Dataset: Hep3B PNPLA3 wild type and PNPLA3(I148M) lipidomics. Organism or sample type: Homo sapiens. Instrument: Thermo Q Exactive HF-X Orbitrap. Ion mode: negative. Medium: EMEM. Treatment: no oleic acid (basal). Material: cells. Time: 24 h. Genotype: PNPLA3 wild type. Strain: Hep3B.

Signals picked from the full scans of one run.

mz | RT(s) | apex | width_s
1041.659 | 1039 | 6.3e4 | 16
1109.646 | 1039 | 5.4e4 | 19
686.508 | 1039 | 4.7e4 | 22
239.129 | 1039 | 4.0e4 | 8
1063.654 | 1040 | 2.7e5 | 20
914.686 | 1040 | 2.4e5 | 20
1674.382 | 1040 | 1.8e5 | 11
1029.869 | 1040 | 1.2e5 | 14
917.651 | 1040 | 9.9e4 | 13
1125.622 | 1040 | 9.9e4 | 18
820.645 | 1040 | 9.8e4 | 18
1001.841 | 1040 | 9.4e4 | 7
945.728 | 1040 | 8.9e4 | 13
1125.850 | 1040 | 6.3e4 | 4
1012.647 | 1040 | 5.7e4 | 17
1811.357 | 1040 | 5.7e4 | 7
482.336 | 1040 | 4.4e4 | 10
214.929 | 1040 | 4.3e4 | 19
991.902 | 1041 | 2.4e5 | 8
943.653 | 1041 | 1.1e5 | 16
867.083 | 1041 | 7.1e4 | 13
852.394 | 1041 | 6.7e4 | 13
873.641 | 1041 | 6.5e4 | 18
1193.609 | 1041 | 6.5e4 | 13
1261.597 | 1041 | 6.0e4 | 13
236.105 | 1041 | 5.9e4 | 24
964.702 | 1041 | 5.8e4 | 15
816.609 | 1041 | 4.1e4 | 23
896.676 | 1042 | 2.0e5 | 21
1059.889 | 1042 | 1.9e5 | 7
859.788 | 1042 | 1.7e5 | 15
500.438 | 1042 | 6.0e4 | 11
979.693 | 1042 | 5.7e4 | 18
629.443 | 1042 | 5.4e4 | 35
1677.389 | 1042 | 4.5e4 | 10
780.634 | 1043 | 3.4e5 | 4
712.646 | 1043 | 2.9e5 | 5
523.509 | 1043 | 2.3e5 | 134
990.654 | 1043 | 1.1e5 | 16
876.684 | 1043 | 8.0e4 | 20
1742.368 | 1043 | 7.6e4 | 10
280.983 | 1043 | 6.8e4 | 23
215.129 | 1043 | 5.0e4 | 12
1042.661 | 1043 | 5.0e4 | 17
530.310 | 1043 | 4.3e4 | 18
732.613 | 1044 | 1.1e5 | 6
858.707 | 1044 | 1.1e5 | 4
214.432 | 1044 | 1.0e5 | 12
944.660 | 1044 | 1.0e5 | 16
911.705 | 1044 | 9.4e4 | 13
1200.630 | 1044 | 5.9e4 | 19
639.592 | 1044 | 4.8e4 | 21
1810.352 | 1044 | 4.5e4 | 11
584.532 | 1044 | 4.4e4 | 29
664.625 | 1044 | 2.6e5 | 6
1276.811 | 1044 | 5.1e4 | 5
986.757 | 1044 | 4.6e4 | 6
1694.420 | 1044 | 4.3e4 | 4
634.614 | 1045 | 2.9e5 | 8
747.616 | 1045 | 2.0e5 | 75
698.614 | 1045 | 1.1e5 | 6
1011.640 | 1045 | 8.5e4 | 14
1329.585 | 1045 | 4.9e4 | 13
1079.628 | 1045 | 4.4e4 | 22
946.731 | 1046 | 5.2e4 | 15
859.612 | 1046 | 5.1e4 | 6
918.655 | 1046 | 4.1e4 | 8
826.633 | 1047 | 3.0e5 | 7
668.620 | 1047 | 2.0e5 | 5
710.627 | 1047 | 1.4e5 | 5
736.612 | 1047 | 9.3e4 | 5
794.596 | 1047 | 7.9e4 | 7
985.637 | 1047 | 5.9e4 | 17
697.610 | 1048 | 2.2e5 | 8
778.617 | 1048 | 1.2e5 | 5
1007.897 | 1048 | 4.3e4 | 28
587.471 | 1048 | 4.2e4 | 4
1378.108 | 1049 | 1.5e5 | 7
888.722 | 1049 | 5.4e4 | 19
1267.615 | 1050 | 6.0e4 | 16
1290.152 | 1050 | 5.8e4 | 6
662.610 | 1051 | 1.1e5 | 4
872.711 | 1051 | 6.6e4 | 8
850.668 | 1051 | 5.0e4 | 12
694.635 | 1053 | 9.1e4 | 5
764.603 | 1053 | 4.9e4 | 5
870.704 | 1053 | 3.5e5 | 9
862.654 | 1053 | 8.9e4 | 23
938.688 | 1054 | 1.2e5 | 16
867.668 | 1054 | 7.5e4 | 28
1046.773 | 1057 | 6.8e4 | 5
721.586 | 1057 | 4.5e4 | 29
774.623 | 1058 | 3.8e5 | 5
696.607 | 1058 | 6.5e4 | 4
214.434 | 1058 | 4.1e4 | 12
866.665 | 1059 | 1.4e5 | 30
241.996 | 1059 | 1.0e5 | 63
763.602 | 1059 | 7.0e4 | 19
248.945 | 1059 | 4.6e4 | 20
723.626 | 1059 | 4.1e4 | 10
852.649 | 1060 | 1.9e5 | 6
758.609 | 1060 | 4.8e4 | 6
795.587 | 1060 | 4.1e4 | 19
710.622 | 1061 | 2.3e5 | 6
784.622 | 1061 | 1.1e5 | 7
674.646 | 1061 | 9.4e4 | 5
814.635 | 1061 | 7.4e4 | 9
242.994 | 1061 | 5.1e4 | 25
737.641 | 1062 | 1.5e5 | 6
900.715 | 1062 | 9.8e4 | 6
834.628 | 1062 | 8.5e4 | 6
720.613 | 1063 | 3.6e5 | 5
1085.779 | 1063 | 8.5e4 | 9
274.977 | 1064 | 4.9e4 | 21
642.596 | 1064 | 4.6e4 | 5
682.636 | 1065 | 2.4e5 | 6
864.649 | 1065 | 5.2e4 | 7
750.624 | 1066 | 2.3e5 | 6
348.954 | 1066 | 4.7e4 | 54
738.583 | 1066 | 4.0e4 | 23
1011.764 | 1067 | 3.3e5 | 10
985.748 | 1067 | 1.4e5 | 10
297.059 | 1067 | 4.6e4 | 44
1037.779 | 1068 | 2.5e5 | 9
786.638 | 1068 | 9.0e4 | 7
218.877 | 1070 | 5.9e4 | 58
839.618 | 1071 | 5.0e4 | 9
1417.917 | 1071 | 4.1e4 | 5
878.665 | 1072 | 7.0e4 | 4
855.666 | 1072 | 5.6e4 | 9
747.632 | 1073 | 3.2e5 | 3
689.332 | 1073 | 8.0e4 | 5
700.001 | 1073 | 7.6e4 | 4
514.893 | 1073 | 7.1e4 | 28
1367.899 | 1073 | 5.3e4 | 15
656.886 | 1073 | 5.3e4 | 19
741.569 | 1073 | 4.9e4 | 58
811.620 | 1073 | 4.9e4 | 6
535.510 | 1073 | 4.2e4 | 10
780.672 | 1074 | 2.3e5 | 4
1334.242 | 1074 | 1.7e5 | 4
214.430 | 1074 | 1.3e5 | 7
214.435 | 1074 | 1.1e5 | 5
230.931 | 1074 | 7.9e4 | 114
481.332 | 1074 | 7.9e4 | 5
762.243 | 1074 | 7.0e4 | 5
302.828 | 1074 | 5.7e4 | 7
744.598 | 1074 | 5.4e4 | 7
730.555 | 1074 | 5.4e4 | 8
201.940 | 1074 | 4.5e4 | 6
203.941 | 1074 | 4.3e4 | 47
311.169 | 1075 | 2.4e5 | 462
1344.270 | 1075 | 2.2e5 | 4
452.923 | 1075 | 1.5e5 | 48
300.975 | 1075 | 9.0e4 | 48
702.587 | 1075 | 8.8e4 | 8
588.897 | 1075 | 7.8e4 | 11
334.997 | 1075 | 6.6e4 | 12
582.880 | 1075 | 5.0e4 | 10
206.942 | 1075 | 4.7e4 | 64
248.888 | 1075 | 4.6e4 | 13
536.884 | 1075 | 4.3e4 | 24
1393.916 | 1075 | 1.6e5 | 7
236.930 | 1075 | 1.4e5 | 220
204.940 | 1075 | 1.1e5 | 95
854.663 | 1075 | 9.9e4 | 7
446.906 | 1075 | 9.8e4 | 43
202.939 | 1075 | 9.0e4 | 42
242.176 | 1075 | 6.1e4 | 9
468.896 | 1075 | 4.6e4 | 10
952.707 | 1076 | 3.0e5 | 5
838.713 | 1076 | 7.4e4 | 5
914.685 | 1076 | 5.9e4 | 7
520.910 | 1077 | 2.0e5 | 23
234.929 | 1077 | 7.9e4 | 188
682.637 | 1077 | 7.6e4 | 6
832.607 | 1078 | 4.4e4 | 33
832.661 | 1078 | 4.2e4 | 20
722.667 | 1080 | 6.1e4 | 5
790.651 | 1080 | 4.4e4 | 9
719.586 | 1081 | 1.0e5 | 133
1079.858 | 1082 | 8.9e4 | 27
1443.932 | 1082 | 5.9e4 | 15
748.617 | 1082 | 4.2e4 | 32
1317.885 | 1085 | 5.6e4 | 9
896.635 | 1085 | 5.4e4 | 7
720.651 | 1086 | 3.5e5 | 6
788.639 | 1086 | 2.7e5 | 6
843.592 | 1086 | 1.1e5 | 32
1365.884 | 1086 | 6.2e4 | 8
710.622 | 1086 | 4.0e4 | 4
1343.901 | 1087 | 3.5e5 | 9
776.639 | 1087 | 2.9e5 | 6
698.624 | 1087 | 5.8e4 | 5
1039.903 | 1087 | 5.5e4 | 7
734.667 | 1087 | 5.2e4 | 6
802.657 | 1087 | 4.7e4 | 4
708.652 | 1088 | 4.1e5 | 6
1346.910 | 1089 | 4.2e4 | 9
248.948 | 1089 | 4.5e4 | 16
1469.947 | 1090 | 7.2e4 | 10
764.639 | 1091 | 3.0e5 | 6
666.641 | 1091 | 1.5e5 | 5
524.513 | 1091 | 8.8e4 | 105
734.629 | 1091 | 6.2e4 | 5
686.622 | 1091 | 4.6e4 | 5
1391.899 | 1092 | 2.0e5 | 10
1420.936 | 1092 | 1.7e5 | 21
878.665 | 1092 | 8.0e4 | 6
1459.885 | 1092 | 6.7e4 | 9
684.455 | 1093 | 8.0e4 | 9
762.601 | 1095 | 2.0e5 | 98
795.588 | 1097 | 4.3e4 | 67
1485.902 | 1098 | 1.2e5 | 7
698.467 | 1098 | 4.6e4 | 10
248.889 | 1098 | 4.2e4 | 15
1467.929 | 1098 | 4.0e4 | 13
1417.915 | 1099 | 3.4e5 | 8
1446.950 | 1099 | 2.1e5 | 14
697.463 | 1100 | 1.0e5 | 8
698.623 | 1100 | 9.9e4 | 6
1553.888 | 1100 | 6.1e4 | 8
1621.876 | 1100 | 4.4e4 | 8
662.647 | 1101 | 4.3e4 | 6
692.657 | 1101 | 4.2e4 | 8
1445.945 | 1102 | 2.6e5 | 14
696.652 | 1102 | 2.7e5 | 5
764.640 | 1102 | 1.3e5 | 4
1357.916 | 1102 | 7.8e4 | 10
841.627 | 1102 | 4.2e4 | 29
942.717 | 1104 | 5.3e4 | 25
1443.930 | 1105 | 3.0e5 | 9
1511.917 | 1105 | 9.6e4 | 9
706.672 | 1105 | 9.3e4 | 5
1579.904 | 1105 | 5.7e4 | 9
710.471 | 1106 | 1.2e5 | 8
1472.966 | 1106 | 1.2e5 | 18
1014.783 | 1106 | 8.1e4 | 8
1039.794 | 1107 | 1.8e5 | 7
1405.915 | 1108 | 4.9e4 | 9
1383.932 | 1109 | 2.4e5 | 9
1013.779 | 1109 | 9.5e4 | 11
794.724 | 1109 | 5.6e4 | 5
818.725 | 1110 | 4.9e4 | 6
248.885 | 1110 | 4.1e4 | 16
368.961 | 1111 | 9.6e4 | 69
820.740 | 1111 | 9.2e4 | 5
248.945 | 1111 | 6.1e4 | 41
955.710 | 1111 | 5.9e4 | 18
748.682 | 1111 | 5.4e4 | 5
537.525 | 1111 | 2.6e5 | 125
1469.945 | 1111 | 1.8e5 | 9
249.032 | 1111 | 5.0e4 | 17
1537.932 | 1111 | 5.0e4 | 11
248.948 | 1111 | 5.0e4 | 21
1409.949 | 1114 | 3.0e5 | 9
1431.932 | 1114 | 5.4e4 | 7
723.479 | 1114 | 4.5e4 | 13
917.705 | 1115 | 8.5e4 | 27
748.646 | 1116 | 3.2e5 | 4
1345.916 | 1116 | 1.5e5 | 11
670.628 | 1116 | 5.5e4 | 4
1393.913 | 1117 | 1.5e5 | 12
716.616 | 1117 | 4.1e4 | 90
685.464 | 1118 | 5.0e4 | 12
1461.904 | 1119 | 5.6e4 | 17
1435.971 | 1120 | 1.4e5 | 11
848.674 | 1120 | 7.0e4 | 17
712.638 | 1120 | 1.6e5 | 6
676.661 | 1120 | 1.0e5 | 5
739.657 | 1120 | 1.0e5 | 5
836.645 | 1120 | 5.2e4 | 4
916.702 | 1121 | 1.3e5 | 28
1497.975 | 1121 | 7.1e4 | 9
747.616 | 1122 | 2.1e5 | 104
698.471 | 1122 | 1.6e5 | 9
1436.972 | 1122 | 1.4e5 | 7
890.687 | 1123 | 1.2e5 | 21
1555.905 | 1123 | 1.0e5 | 8
214.431 | 1123 | 5.4e4 | 16
1623.893 | 1123 | 4.9e4 | 10
1549.890 | 1123 | 4.5e4 | 6
1017.836 | 1123 | 4.0e4 | 11
1487.918 | 1124 | 1.4e5 | 10
538.529 | 1124 | 1.2e5 | 79
1011.811 | 1124 | 6.4e4 | 19
462.323 | 1124 | 5.7e4 | 21
1481.899 | 1124 | 4.0e4 | 7
735.582 | 1125 | 2.4e5 | 129
699.474 | 1125 | 5.7e4 | 9
748.618 | 1126 | 5.3e4 | 43
840.622 | 1126 | 4.9e4 | 66
860.591 | 1127 | 1.6e5 | 68
711.479 | 1127 | 1.7e5 | 9
1499.990 | 1127 | 4.2e4 | 13
623.599 | 1127 | 4.1e4 | 56
820.740 | 1128 | 9.4e4 | 6
846.756 | 1128 | 6.0e4 | 6
1649.907 | 1128 | 5.7e4 | 11
1559.933 | 1128 | 4.7e4 | 7
1575.900 | 1128 | 4.1e4 | 7
1473.977 | 1129 | 2.8e5 | 24
859.588 | 1129 | 2.4e5 | 67
1513.933 | 1129 | 1.9e5 | 9
473.282 | 1129 | 1.3e5 | 22
481.332 | 1129 | 1.3e5 | 45
552.544 | 1129 | 9.9e4 | 76
1581.919 | 1129 | 9.7e4 | 9
834.756 | 1129 | 9.3e4 | 5
839.618 | 1129 | 8.4e4 | 36
727.648 | 1129 | 6.6e4 | 39
808.740 | 1129 | 6.2e4 | 4
861.593 | 1129 | 6.0e4 | 67
1507.916 | 1129 | 5.4e4 | 7
1495.959 | 1129 | 5.2e4 | 8
742.632 | 1130 | 6.0e4 | 51
637.590 | 1130 | 4.8e4 | 45
297.162 | 1130 | 4.7e4 | 25
1385.948 | 1132 | 1.8e5 | 10
426.403 | 1132 | 4.5e4 | 46
856.680 | 1132 | 4.3e4 | 12
659.454 | 1132 | 4.2e4 | 34
816.608 | 1132 | 4.1e4 | 34
1471.961 | 1134 | 3.3e5 | 10
727.600 | 1134 | 5.4e4 | 22
1607.936 | 1135 | 5.1e4 | 8
1407.930 | 1135 | 4.6e4 | 10
1539.948 | 1136 | 1.0e5 | 9
724.487 | 1136 | 9.6e4 | 10
724.684 | 1136 | 8.4e4 | 5
595.567 | 1136 | 5.1e4 | 38
1433.946 | 1137 | 7.9e4 | 9
629.443 | 1137 | 5.2e4 | 62
757.646 | 1137 | 4.2e4 | 78
1475.994 | 1142 | 3.1e5 | 10
736.683 | 1142 | 6.7e4 | 5
1459.962 | 1142 | 5.7e4 | 10
1437.981 | 1143 | 3.4e5 | 8
520.910 | 1144 | 2.8e5 | 9
485.420 | 1144 | 9.0e4 | 75
1347.932 | 1144 | 7.4e4 | 9
249.035 | 1144 | 7.0e4 | 13
1396.935 | 1144 | 6.9e4 | 12
248.948 | 1144 | 6.1e4 | 14
248.891 | 1144 | 5.1e4 | 15
1373.948 | 1145 | 3.0e5 | 12
1557.924 | 1145 | 4.9e4 | 19
1498.977 | 1145 | 4.9e4 | 16
368.961 | 1145 | 1.2e5 | 12
1421.946 | 1146 | 3.1e5 | 13
846.756 | 1146 | 2.0e5 | 8
820.741 | 1146 | 1.4e5 | 4
699.478 | 1146 | 9.3e4 | 10
249.032 | 1146 | 6.7e4 | 14
822.756 | 1147 | 2.3e5 | 4
551.541 | 1147 | 2.1e5 | 82
737.580 | 1147 | 1.0e5 | 125
1489.935 | 1147 | 9.2e4 | 14
221.154 | 1147 | 5.6e4 | 62
890.741 | 1147 | 5.1e4 | 4
848.771 | 1148 | 3.7e5 | 5
1464.001 | 1148 | 6.0e4 | 6
1509.929 | 1148 | 5.0e4 | 9
625.577 | 1148 | 4.0e4 | 50
736.585 | 1149 | 1.2e5 | 104
1583.935 | 1149 | 1.0e5 | 11
916.758 | 1149 | 5.9e4 | 5
300.920 | 1149 | 5.5e4 | 21
1515.948 | 1150 | 1.9e5 | 10
715.613 | 1150 | 8.3e4 | 58
738.583 | 1150 | 5.4e4 | 61
1651.922 | 1150 | 4.5e4 | 11
1561.948 | 1150 | 4.3e4 | 11
712.487 | 1151 | 2.1e5 | 10
236.105 | 1151 | 7.4e4 | 50
500.439 | 1152 | 1.1e5 | 44
597.546 | 1152 | 5.3e4 | 55
668.627 | 1153 | 4.3e4 | 35
214.437 | 1153 | 5.2e4 | 16
1558.929 | 1153 | 4.5e4 | 18
1531.924 | 1153 | 4.2e4 | 12
299.919 | 1154 | 3.5e5 | 115
527.467 | 1155 | 3.8e5 | 93
725.495 | 1155 | 1.5e5 | 10
555.498 | 1156 | 3.2e5 | 95
583.530 | 1156 | 2.3e5 | 92
1609.950 | 1156 | 9.0e4 | 9
455.411 | 1156 | 6.1e4 | 25
499.435 | 1157 | 2.7e5 | 92
611.562 | 1157 | 1.7e5 | 74
1541.965 | 1157 | 1.4e5 | 10
862.686 | 1157 | 8.9e4 | 4
541.484 | 1157 | 8.6e4 | 27
569.515 | 1157 | 7.5e4 | 50
457.388 | 1157 | 6.7e4 | 33
471.404 | 1157 | 5.4e4 | 20
1388.967 | 1157 | 5.1e4 | 12
1677.939 | 1157 | 4.0e4 | 9
565.556 | 1158 | 2.4e5 | 88
579.572 | 1158 | 1.9e5 | 101
